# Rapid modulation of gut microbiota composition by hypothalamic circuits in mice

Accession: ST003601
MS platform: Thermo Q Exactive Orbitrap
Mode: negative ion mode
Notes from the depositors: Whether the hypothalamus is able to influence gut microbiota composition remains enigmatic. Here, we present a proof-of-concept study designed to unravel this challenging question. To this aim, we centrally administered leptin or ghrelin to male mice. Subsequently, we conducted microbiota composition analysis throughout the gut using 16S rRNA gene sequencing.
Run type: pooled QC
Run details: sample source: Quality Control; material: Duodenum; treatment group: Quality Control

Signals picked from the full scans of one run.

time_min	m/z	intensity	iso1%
27.95	89.0251	1.7e6	-
28.00	164.8371	2.4e6	-
28.00	68.9958	8.3e5	-
28.05	187.8619	1.5e7	3
28.05	159.8797	1.2e6	-
28.05	185.8665	9.2e5	-
28.11	91.0044	1.5e8	0
28.11	80.9752	7.8e5	-
28.16	160.8431	8.4e6	-
28.16	162.8402	7.9e6	-
28.32	68.9958	8.3e5	-
28.37	93.0086	1.4e6	-
28.37	80.9752	8.8e5	-
28.37	121.9453	8.8e5	-
28.42	89.0251	1.5e6	-
28.59	89.0251	1.4e6	-
28.59	133.0155	8.7e5	-
28.85	91.0044	1.3e8	2
28.85	86.0001	9.6e5	-
29.01	68.9958	1.0e6	-
29.07	61.9882	9.6e6	-
29.07	160.8431	8.6e6	-
29.07	162.8402	8.2e6	-
29.07	164.8371	2.5e6	-
29.07	89.0251	1.3e6	-
29.07	255.8221	1.0e6	-
29.07	128.9343	7.3e5	-
29.12	86.0001	9.8e5	-
29.23	121.9453	9.7e5	-
29.28	86.0001	1.0e6	-
29.44	91.0044	1.1e8	-
29.49	61.9883	9.8e6	0
29.55	68.9958	9.8e5	-
29.65	164.8371	1.6e6	-
29.71	80.9753	9.3e5	-
29.81	91.0044	9.4e7	-
29.81	68.9958	1.1e6	3
29.92	61.9883	9.0e6	-
30.03	86.0001	1.3e6	-
30.03	68.9958	1.0e6	-
30.03	128.9343	8.4e5	-
30.08	89.0250	9.0e5	-
30.19	121.9453	8.5e5	-
30.30	68.9958	1.1e6	-
30.40	91.0044	8.6e7	0
30.40	164.8371	1.2e6	-
30.46	86.0001	1.4e6	-
30.51	133.0155	1.0e6	-
30.67	126.9372	1.3e6	-
30.73	89.0251	8.5e5	-
30.73	132.9930	7.7e5	-
30.78	121.9453	9.3e5	-
30.99	128.9342	8.5e5	-
31.05	132.9930	7.3e5	-
31.21	91.0044	8.4e7	-
31.21	80.9752	1.1e6	-
31.26	61.9883	8.8e6	-
31.32	121.9453	9.0e5	-
31.37	91.0044	8.4e7	-
31.37	61.9883	8.8e6	-
31.37	86.0001	1.5e6	-
31.42	132.9930	7.6e5	-
31.85	61.9884	8.6e6	-
31.91	91.0043	8.2e7	-
31.96	61.9883	9.4e6	-
32.17	89.0251	7.2e5	-
32.39	61.9883	8.4e6	-
32.44	132.8691	8.4e5	-
32.50	86.0002	1.3e6	-
32.55	91.0044	8.1e7	-
32.55	68.9958	1.1e6	-
32.71	146.9671	8.7e6	-
32.87	106.0422	2.4e6	-
